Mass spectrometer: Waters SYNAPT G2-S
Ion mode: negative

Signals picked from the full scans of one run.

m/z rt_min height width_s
790.5345 15.40 6.6e3 23
714.5041 15.40 5.7e3 13
740.5187 15.40 4.1e3 21
653.2983 15.40 4.0e3 11
395.2455 15.40 1.3e3 17
479.1833 15.40 1.2e3 13
293.1784 15.44 5.2e4 11
325.1832 15.44 1.3e4 15
341.0030 15.44 1.1e4 75
397.2251 15.44 1.0e4 8
307.1940 15.44 3.7e3 15
390.9994 15.44 3.2e3 40
933.4841 15.44 2.7e3 58
857.5104 15.44 2.5e3 19
883.5252 15.44 2.0e3 15
839.4804 15.44 1.8e3 19
885.5415 15.44 1.7e3 19
218.9860 15.44 1.5e3 19
511.3018 15.44 1.4e3 36
168.9891 15.47 3.9e4 34
448.9457 15.47 1.1e4 11
398.9489 15.47 6.4e3 13
196.9840 15.47 5.6e3 23
254.9669 15.47 4.2e3 13
323.1887 15.47 3.7e3 11
303.1990 15.47 3.4e3 39
361.1657 15.47 3.3e3 11
204.9703 15.47 2.9e3 13
337.0284 15.47 2.4e3 87
597.3021 15.47 2.2e3 15
393.1691 15.47 1.4e3 11
348.9520 15.47 1.3e3 15
498.9416 15.47 1.3e3 15
918.5429 15.47 1.3e3 21
292.9828 15.47 1.1e3 15
657.2761 15.47 1.1e3 13
881.5107 15.47 1.1e3 17
287.0314 15.47 1.0e3 64
394.9745 15.47 1.0e3 9
576.9693 15.47 9.8e2 13
599.3175 15.50 2.4e5 15
667.3037 15.50 1.7e4 13
441.2506 15.50 2.8e3 11
803.2765 15.50 2.4e3 11
735.2909 15.50 2.3e3 11
112.9858 15.50 2.3e3 11
571.2859 15.50 2.1e3 15
212.9785 15.50 1.9e3 19
699.2418 15.50 1.4e3 31
808.5051 15.50 1.3e3 22
892.5278 15.50 1.2e3 19
871.2636 15.50 1.2e3 9
684.2925 15.50 1.2e3 11
613.3323 15.50 1.1e3 22
832.5049 15.50 9.8e2 21
248.9591 15.56 2.4e3 9
316.9470 15.56 1.9e3 11
834.5225 15.56 1.6e3 19
739.2338 15.56 1.1e3 13
828.4736 15.56 9.3e2 11
824.5397 15.59 1.7e4 40
800.5404 15.59 7.3e3 15
546.2783 15.59 3.7e3 11
776.5389 15.59 2.9e3 17
806.4927 15.59 2.9e3 15
774.5251 15.59 2.6e3 19
782.4923 15.59 1.7e3 22
321.2145 15.59 1.6e3 16
485.2769 15.59 1.5e3 15
614.2673 15.59 1.0e3 9
810.5250 15.59 9.5e2 9
524.2975 15.62 1.9e4 13
802.5548 15.62 6.0e3 18
437.2654 15.62 2.3e3 16
742.5332 15.62 1.7e3 24
496.2665 15.62 1.4e3 10
342.8540 15.66 4.1e3 6
655.2368 15.66 3.7e3 8
192.9288 15.66 2.9e3 6
250.8632 15.66 2.0e3 6
626.2214 15.66 2.0e3 11
657.2332 15.66 1.6e3 11
701.2422 15.66 1.6e3 13
312.9031 15.66 1.5e3 8
146.9234 15.66 1.1e3 9
174.8641 15.66 1.1e3 13
171.9470 15.66 1.0e3 11
340.8586 15.69 6.1e3 9
322.8859 15.69 3.7e3 7
177.9030 15.69 2.2e3 7
324.8819 15.69 1.4e3 7
529.3030 15.69 1.4e3 15
310.8776 15.69 1.2e3 11
134.8655 15.69 1.2e3 11
296.8683 15.69 1.2e3 11
729.2733 15.69 1.1e3 9
232.8910 15.69 1.1e3 7
338.8579 15.69 9.7e2 11
194.9241 15.69 9.4e2 9
174.9562 15.72 1.1e4 11
130.9665 15.72 4.0e3 11
304.9132 15.72 3.7e3 9
146.9611 15.72 1.6e3 11
276.8817 15.72 9.6e2 11
367.2154 15.84 1.2e3 17
103.9768 15.85 9.6e2 19
394.9746 15.86 1.1e3 20
348.9529 15.90 1.9e3 22
398.9493 15.93 6.3e3 24
204.9703 15.93 2.9e3 22
448.9459 15.94 9.2e3 26
254.9669 15.94 3.7e3 22
280.9655 15.94 9.3e2 52
289.1201 15.95 2.0e3 27
514.2824 15.95 1.6e3 38
498.9429 15.95 1.0e3 24
594.2380 16.04 3.2e3 38
296.6161 16.08 1.2e4 38
578.2434 16.08 1.4e3 29
210.9491 16.08 1.1e3 22
288.6186 16.09 5.7e3 39
616.2199 16.09 3.7e3 34
134.8654 16.09 1.4e3 39
310.8766 16.09 1.3e3 10
312.1312 16.09 1.2e3 21
600.2251 16.12 1.4e3 32
178.9776 16.12 9.3e2 33
146.9385 16.15 3.8e3 24
595.2417 16.15 1.2e3 30
206.9724 16.15 1.1e3 25
190.9281 16.20 5.0e3 24
297.1178 16.20 4.0e3 32
150.9154 16.20 3.0e3 27
336.8578 16.20 1.8e3 16
408.8211 16.20 1.5e3 21
132.8677 16.20 1.2e3 31
262.8577 16.20 1.2e3 20
305.1239 16.20 9.5e2 25
340.8347 16.21 2.6e3 17
320.8854 16.21 2.0e3 27
102.9489 16.24 2.3e3 23
294.8290 16.24 1.1e3 18
194.9051 16.27 4.0e3 32
297.6138 16.28 1.7e3 11
472.8311 16.28 1.2e3 15
258.9152 16.30 2.2e3 27
166.9103 16.32 1.9e3 35
148.8998 16.32 1.1e3 25
476.8087 16.32 9.4e2 23
398.8659 16.32 1.6e3 32
240.9103 16.34 2.1e3 39
184.9502 16.36 1.1e3 39
394.8892 16.36 2.2e3 28
330.8792 16.36 1.2e3 35
326.9022 16.37 2.2e3 39
162.8931 16.93 1.2e3 23
378.9166 17.05 1.1e3 6
534.8395 17.91 9.3e2 2
190.9283 18.73 1.6e3 97
378.9169 18.86 1.3e3 84
166.9105 19.95 1.0e3 10
398.8665 20.14 1.1e3 12
398.8665 20.55 1.0e3 27
330.8794 20.69 9.7e2 47
166.9105 20.85 9.9e2 14
326.9026 20.95 1.1e3 34
452.9213 21.00 1.1e3 31
452.9211 21.71 1.3e3 73
330.8792 22.37 1.1e3 15
452.9209 22.46 1.1e3 12
398.8664 22.52 1.1e3 41
520.9080 22.64 9.4e2 26
146.9386 23.03 1.0e3 3
452.9210 23.60 1.6e3 49
190.9283 23.71 1.1e3 23
520.9080 24.91 1.0e3 18
